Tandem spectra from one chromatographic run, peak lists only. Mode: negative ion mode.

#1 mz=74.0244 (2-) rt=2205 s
strong (>30%): 57.9928 74.0244
weak (<5%): 50.3772 66.6979 67.7424 69.1150 85.4002

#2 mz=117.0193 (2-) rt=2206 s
strong (>30%): 73.0291
medium (5-30%): 99.0087 117.0193

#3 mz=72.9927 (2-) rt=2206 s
strong (>30%): 72.9927
weak (<5%): 52.1392 58.3973 64.0847 65.1327 86.1124 87.5662

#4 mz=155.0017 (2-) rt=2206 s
strong (>30%): 59.0133 172.9579
medium (5-30%): 53.0673 53.5065 55.6512 65.4906 66.9071 72.9927 85.0819 98.7024 111.0813 117.6721 121.2225 133.1385

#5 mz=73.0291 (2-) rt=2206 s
strong (>30%): 73.0291
weak (<5%): 52.2073 52.5963 54.0508 54.8074 56.3483 58.3262 63.5736 75.9981 83.4058 87.7981

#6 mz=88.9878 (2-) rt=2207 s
strong (>30%): 59.0133 60.9925 88.9878
weak (<5%): 50.5801 52.6592 55.9482 58.6600 59.2827 61.4513 72.5013 78.1502 86.1621 95.5806 95.6960 102.0329 108.2790

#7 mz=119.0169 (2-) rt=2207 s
strong (>30%): 76.9697 119.0170
medium (5-30%): 75.0083 94.9805
weak (<5%): 54.5767 60.9745 73.0291 75.0333 82.5332 83.0040 92.5241 98.0876 101.0064 117.0012 121.1366 134.5596 137.0275

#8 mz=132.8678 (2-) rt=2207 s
strong (>30%): 71.0134 115.0037 132.8679
medium (5-30%): 72.9927 89.0242

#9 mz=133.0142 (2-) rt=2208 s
strong (>30%): 71.0134 115.0037 133.0143
medium (5-30%): 72.9927 89.0243

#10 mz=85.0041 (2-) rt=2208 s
strong (>30%): 85.0041
medium (5-30%): 57.9929
weak (<5%): 54.5963 58.3038 60.4207 69.3974 69.9024 70.9189 74.5800 76.5708 79.3116 81.7611

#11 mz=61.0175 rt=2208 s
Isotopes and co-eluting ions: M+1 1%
strong (>30%): 61.0175
medium (5-30%): 60.9880
weak (<5%): 60.9925

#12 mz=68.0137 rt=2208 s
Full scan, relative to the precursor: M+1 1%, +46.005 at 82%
strong (>30%): 50.0029 68.0137
weak (<5%): 65.9980

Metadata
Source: Mus musculus
MS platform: Thermo Exactive Plus Orbitrap
Preparation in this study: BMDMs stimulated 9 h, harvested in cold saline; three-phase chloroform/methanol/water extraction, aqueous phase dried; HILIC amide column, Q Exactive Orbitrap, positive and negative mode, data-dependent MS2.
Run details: material: bone marrow-derived macrophages; method: HILIC, negative mode; time: 9 h; treatment: cystine starvation plus LPS; genotype: wild type
Project: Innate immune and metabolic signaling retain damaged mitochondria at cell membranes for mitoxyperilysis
